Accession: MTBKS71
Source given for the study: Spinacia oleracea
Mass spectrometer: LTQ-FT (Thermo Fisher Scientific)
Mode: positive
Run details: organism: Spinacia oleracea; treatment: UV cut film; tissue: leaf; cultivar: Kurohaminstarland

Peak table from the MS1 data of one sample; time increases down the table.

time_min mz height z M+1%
23.91 695.365 8.1e4 1 45
23.91 1268.595 3.3e4 1 52
23.94 291.098 2.0e5 1 13
24.04 817.220 4.8e5 1 37
24.13 855.403 4.6e4 1 41
24.16 1118.727 4.2e4 - -
24.19 873.414 5.3e4 1 47
24.23 847.229 1.8e6 1 36
24.23 423.614 8.6e4 2 28
24.23 1083.360 4.4e4 1 45
24.23 609.220 4.1e4 1 29
24.26 509.130 4.4e4 1 32
24.26 915.462 3.8e4 - -
24.26 375.156 3.3e4 1 23
24.30 817.221 1.6e5 1 37
24.33 235.181 1.3e5 - -
24.42 677.283 1.3e5 1 34
24.45 592.204 7.7e4 1 28
24.54 979.450 3.9e4 1 53
24.61 1032.228 3.2e4 1 44
24.64 979.951 4.0e4 - -
24.68 694.163 5.9e4 1 33
24.68 655.152 5.2e4 1 35
24.68 853.387 3.9e4 1 52
24.74 1001.462 7.5e4 1 65
24.74 847.230 4.1e4 1 56
24.77 235.181 1.3e5 - -
24.89 235.180 1.4e5 - -
24.92 913.482 5.2e4 1 52
24.92 455.353 4.4e4 1 34
24.92 781.439 4.0e4 1 46
25.03 691.054 3.9e4 - -
25.03 614.272 3.6e4 - -
25.03 552.847 3.2e4 - -
25.06 523.108 4.7e6 1 20
25.06 1045.212 8.6e5 1 53
25.06 261.554 1.8e5 - -
25.06 174.372 9.3e4 - -
25.06 261.557 5.0e4 2 16
25.09 523.097 1.8e5 1 25
25.09 235.181 1.4e5 1 17
25.09 691.042 4.3e4 - -
25.09 1131.386 4.2e4 1 48
25.09 614.263 3.7e4 - -
25.09 789.761 3.3e4 - -
25.09 552.837 3.2e4 - -
25.20 679.299 1.8e5 1 38
25.23 677.283 4.4e4 1 36
25.39 669.168 3.7e4 1 33
25.45 1118.727 4.6e4 1 76
25.45 451.164 3.6e4 - -
25.50 755.335 3.5e4 1 24
25.53 679.298 1.6e6 1 33
25.53 339.648 5.5e4 2 26
25.56 235.181 1.3e5 - -
25.56 679.279 5.8e4 1 40
25.72 771.403 3.5e4 1 34
25.75 507.114 3.4e5 1 23
25.88 1145.403 5.0e4 1 71
25.91 537.124 5.4e6 1 21
25.91 1073.242 1.5e6 1 46
25.91 268.562 2.0e5 - -
25.91 536.619 6.4e4 1 11
25.94 235.181 1.4e5 - -
25.94 179.044 1.2e5 - -
25.94 268.565 6.3e4 - -
25.94 691.032 3.4e4 - -
25.97 691.048 3.3e4 - -
26.06 677.283 4.7e5 1 35
26.06 572.265 6.9e4 1 22
26.06 659.273 4.0e4 1 34
26.06 693.278 3.3e4 1 53
26.29 811.920 3.4e4 - -
26.41 235.181 1.3e5 1 18
26.44 1397.626 1.3e5 1 63
26.53 765.299 1.1e5 1 36
26.56 1265.583 5.6e4 1 58
26.65 677.354 4.2e4 1 43
26.71 763.284 3.7e4 1 36
26.94 1265.583 6.4e5 1 67
26.94 1266.086 1.1e5 1 34
26.94 1282.611 8.1e4 1 54
26.94 679.370 5.2e4 1 37
26.94 1119.526 4.1e4 1 66
26.94 1103.530 4.1e4 1 53
26.94 812.415 3.4e4 - -
27.07 1133.542 1.4e5 1 64
27.07 1150.567 3.3e4 1 63
27.10 807.347 3.4e4 1 51
27.26 1367.616 1.8e5 1 85
27.26 1384.643 4.0e4 1 51
27.26 1089.515 3.4e4 1 63
27.41 1235.574 1.0e5 1 62
27.41 932.354 6.4e4 1 19
27.41 932.927 4.8e4 - -
27.44 235.181 1.5e5 1 17
27.44 932.781 5.8e4 - -
27.44 1087.578 4.0e4 3 134
27.47 932.638 7.2e4 - -
27.47 932.497 6.8e4 1 7
27.61 521.093 2.6e6 1 21
27.61 1041.182 5.1e5 1 43
27.61 260.546 9.2e4 - -
27.61 173.700 4.9e4 3 20
27.76 1103.530 8.4e4 1 54
27.76 812.416 4.3e4 - -
27.82 235.181 1.3e5 - -
27.85 1235.573 5.4e5 1 62
27.85 1252.601 5.8e4 1 49
27.85 679.370 5.4e4 1 42
27.85 1236.076 3.9e4 1 45
28.03 235.181 1.5e5 - -
28.07 1103.529 1.8e5 1 55
28.07 679.370 6.6e4 1 40
28.07 1120.557 5.1e4 1 42
28.07 825.429 3.7e4 1 52
28.42 505.098 3.4e5 1 23
28.47 1039.203 4.9e4 1 51
28.47 267.554 4.0e4 2 32
28.53 535.108 2.1e6 1 22
28.53 1069.211 4.7e5 1 50
28.53 267.554 7.7e4 2 17
28.53 178.372 4.2e4 - -
28.53 1143.387 4.0e4 1 59
28.89 235.181 1.2e5 - -
28.98 1409.627 8.1e4 1 78
29.01 600.296 7.6e4 1 34
29.04 235.181 1.4e5 1 17
29.04 969.352 1.0e5 1 12
29.04 968.950 3.3e4 - -
29.07 969.552 1.0e5 1 7
29.07 969.151 7.2e4 1 29
29.10 807.793 2.2e5 3 132
29.10 969.752 8.8e4 - -
29.10 1307.596 3.4e4 1 56
29.13 807.960 2.8e5 3 78
29.13 807.626 8.9e4 1 75
29.13 969.953 4.2e4 - -
29.19 1013.172 4.2e4 - -
29.19 1012.772 3.5e4 1 40
29.19 843.976 3.1e4 - -
29.23 844.310 1.3e5 3 90
29.23 844.142 9.0e4 3 152
29.25 1012.971 4.5e4 - -
29.25 1013.373 3.3e4 - -
29.85 235.181 1.2e5 - -
29.85 669.146 5.9e4 1 36
30.12 1044.967 3.8e4 - -
30.12 1045.167 3.6e4 - -
30.17 699.157 6.4e5 1 33
30.17 235.181 1.4e5 1 17
30.50 810.416 3.0e5 2 88
30.50 610.285 1.1e5 - -
30.76 235.181 1.3e5 1 17
30.83 683.162 4.6e4 1 39
31.09 235.181 1.3e5 1 15
31.15 713.172 5.9e5 1 36
31.23 235.181 1.5e5 1 16
31.29 992.757 1.1e5 1 38
31.32 993.157 1.6e5 1 6
31.32 1240.946 3.2e4 - -
31.35 993.358 1.2e5 - -
31.35 993.559 8.4e4 - -
31.35 992.556 4.9e4 - -
31.38 992.957 1.6e5 - -
31.38 645.293 4.8e4 1 40
31.44 235.181 1.2e5 - -
31.49 683.162 1.7e5 1 32
31.70 235.181 1.4e5 1 15
32.03 811.920 3.9e4 - -
32.06 811.419 1.1e5 - -
32.18 609.282 3.2e5 - -
32.24 1004.326 1.5e5 1 12
32.24 1004.075 1.3e5 2 83
32.24 1004.827 6.9e4 - -
32.24 1003.825 6.3e4 - -
32.27 803.661 4.0e4 - -
32.27 377.042 3.6e4 1 8
32.30 235.181 1.4e5 - -
32.40 927.461 3.2e4 1 47
32.76 697.141 3.0e5 1 35
32.76 797.434 5.4e4 1 44
32.81 235.181 1.5e5 - -
32.90 235.181 1.2e5 - -
33.05 649.344 1.3e5 1 37
33.05 666.371 5.4e4 1 36
33.11 235.181 1.4e5 - -
33.53 379.039 3.5e4 - -
33.62 235.181 1.4e5 - -
33.65 649.344 7.9e4 1 41
33.65 666.371 3.4e4 1 31
33.83 711.157 2.0e5 1 37
34.16 235.181 1.3e5 - -
34.19 361.092 4.8e4 1 18
34.22 681.146 1.9e5 1 32
34.28 913.481 5.4e4 1 53
34.31 795.418 4.8e4 1 44
34.40 235.181 1.5e5 - -
34.43 781.439 8.8e4 1 38
34.67 825.392 8.5e4 1 44
35.55 235.181 1.3e5 - -
35.86 897.487 4.3e4 1 44
35.86 914.513 3.4e4 1 61
35.89 439.358 3.9e4 1 36
36.08 1092.319 1.2e5 1 15
36.08 1092.821 7.0e4 1 10
36.08 1091.818 3.9e4 - -
36.11 1092.069 8.8e4 2 101
36.11 1455.423 3.5e4 3 223
36.25 809.397 2.6e5 - -
36.28 677.375 1.5e6 1 32
36.28 694.402 2.8e5 1 32
36.28 659.366 2.1e5 1 35
36.28 1353.748 8.4e4 1 77
36.28 497.312 7.8e4 - -
36.28 515.323 7.5e4 1 29
36.28 338.687 5.1e4 2 21
36.28 353.269 4.5e4 1 17
36.28 1370.774 4.2e4 1 78
36.28 1285.653 3.9e4 1 68
36.31 378.036 2.3e5 - -
36.31 376.038 2.2e5 - -
36.31 380.033 7.0e4 - -
36.34 235.181 1.6e5 - -
36.38 823.377 1.6e5 1 45
36.42 826.425 3.6e4 - -
36.52 1232.361 7.7e4 3 217
36.74 781.439 3.9e4 1 46
36.87 487.291 1.1e5 1 29
36.87 469.280 1.0e5 1 26
36.87 253.086 7.8e4 - -
36.87 504.318 5.4e4 1 30
36.96 694.402 3.2e5 1 35
36.96 1353.747 2.3e5 1 71
36.96 659.366 1.1e5 1 33
36.96 338.687 5.4e4 2 27
36.96 353.269 5.2e4 1 27
36.99 677.375 1.8e6 1 33
36.99 515.322 1.9e5 1 28
36.99 1370.773 6.4e4 1 64
36.99 1285.651 4.8e4 1 73
36.99 126.543 4.4e4 - -
36.99 552.837 3.4e4 - -
36.99 225.796 3.4e4 3 30
37.02 253.086 2.0e6 1 14
37.02 505.165 1.8e5 1 38
37.02 929.456 8.0e4 1 55
37.02 126.543 5.6e4 - -
37.02 691.043 4.1e4 - -
37.02 614.258 4.1e4 - -
37.02 789.761 3.3e4 - -
37.05 126.543 4.9e4 - -
37.05 614.265 3.9e4 - -
37.39 476.278 8.8e4 1 25
37.45 487.291 8.8e4 1 26
37.45 504.318 4.7e4 1 25
37.51 235.181 1.3e5 - -
37.75 807.382 5.5e4 1 47
37.94 235.181 1.4e5 1 17
38.02 476.278 6.6e5 1 20
38.40 679.391 6.3e4 1 33
38.49 235.181 1.4e5 1 20
38.55 235.181 1.4e5 - -
38.74 540.613 7.8e4 - -
39.04 518.325 1.2e5 1 25
39.16 679.392 6.5e4 1 33
39.78 518.325 5.2e5 1 24
39.81 478.294 1.8e5 1 28
39.81 1102.570 4.3e4 2 104
39.86 1102.822 5.1e4 1 28
40.00 655.391 2.0e5 1 33
40.00 599.411 9.4e4 1 42
40.00 672.418 6.6e4 1 32
40.00 637.381 3.1e4 1 36
40.21 235.181 1.3e5 - -
40.24 540.948 7.2e4 1 6
40.27 756.556 4.9e4 - -
40.37 793.403 5.4e4 1 45
40.50 478.293 8.2e5 1 20
40.50 955.582 4.0e4 1 60
40.50 1270.690 3.2e4 1 58
40.73 515.322 1.5e5 1 25
40.73 497.312 1.4e5 1 27
40.73 532.349 1.1e5 1 25
40.73 1123.598 3.3e4 1 65
40.94 655.391 1.4e5 1 36
40.94 235.181 1.3e5 1 16
40.94 672.418 6.3e4 1 33
41.32 515.322 1.4e6 1 24
41.32 1029.639 5.8e5 1 59
41.32 532.349 3.0e5 1 29
41.32 353.269 2.2e5 1 17
41.32 1046.667 1.9e5 1 58
41.32 497.312 1.2e5 1 21
41.32 1123.599 7.7e4 1 62
41.32 1011.629 6.9e4 1 82
41.32 677.376 6.0e4 1 39
41.32 574.360 4.5e4 1 36
41.32 257.661 4.3e4 2 18
41.36 235.181 1.3e5 - -
41.36 1118.727 6.1e4 1 80
41.46 235.181 1.4e5 - -
41.55 235.181 1.3e5 - -
41.79 583.415 5.4e5 1 39
41.82 454.294 6.4e4 1 19
41.90 540.948 6.2e4 - -
41.90 681.407 5.8e4 1 37
41.93 698.434 3.2e4 1 42
42.17 520.341 1.3e5 1 29
42.35 540.613 8.0e4 - -
42.77 454.293 1.1e6 1 18
42.77 907.581 9.5e4 1 49
42.77 227.146 3.9e4 - -
43.17 520.340 4.2e5 1 24
43.55 782.572 3.5e4 1 48
43.67 235.181 1.2e5 1 18
43.94 480.309 1.1e5 1 22
43.97 235.181 1.2e5 - -
45.30 736.493 4.8e4 - -
45.58 235.181 1.2e5 - -
46.42 235.181 1.2e5 - -
47.17 235.181 1.4e5 1 18
47.71 235.181 1.2e5 - -
47.71 551.426 8.7e4 1 43
48.96 496.341 7.4e4 1 26
49.29 714.553 2.6e5 1 43
49.67 462.395 5.5e4 - -
50.24 338.342 3.6e4 - -
50.47 932.634 4.2e4 1 49
50.50 235.181 1.5e5 1 15
50.50 1139.657 8.6e4 1 69
50.54 308.001 3.2e4 1 14
51.10 619.437 3.3e4 1 41
52.59 1123.681 3.4e5 - -
52.65 607.257 3.8e4 1 33
52.78 1124.685 2.2e5 - -
53.01 1125.689 7.3e4 - -
53.33 599.410 4.5e5 1 40
53.33 617.421 8.6e4 1 39
53.61 601.427 3.3e4 1 42
54.54 926.587 5.0e4 1 55
54.79 585.453 3.8e4 1 38
54.79 1132.743 3.6e4 1 75
55.06 540.614 4.8e5 3 87
55.06 405.207 7.3e4 - -
55.06 818.416 6.1e4 2 70
55.06 379.039 3.8e4 - -
55.06 691.084 3.6e4 - -
55.09 810.416 1.6e6 2 83
55.09 609.282 1.4e6 1 32
55.09 1101.701 2.0e5 1 74
55.09 235.181 1.6e5 1 23
55.09 350.118 7.8e4 1 14
55.09 405.458 5.4e4 - -
55.09 1360.766 4.1e4 2 181
55.09 304.640 3.7e4 2 21
55.09 625.277 3.2e4 1 38
55.09 691.073 3.2e4 - -
55.11 308.001 2.9e5 1 13
55.11 311.995 7.8e4 1 14
55.11 691.062 3.3e4 - -
55.11 614.280 3.2e4 - -
56.81 810.416 9.6e5 2 87
56.81 405.207 4.4e4 - -
56.81 405.458 3.3e4 - -
56.81 810.889 3.2e4 1 12
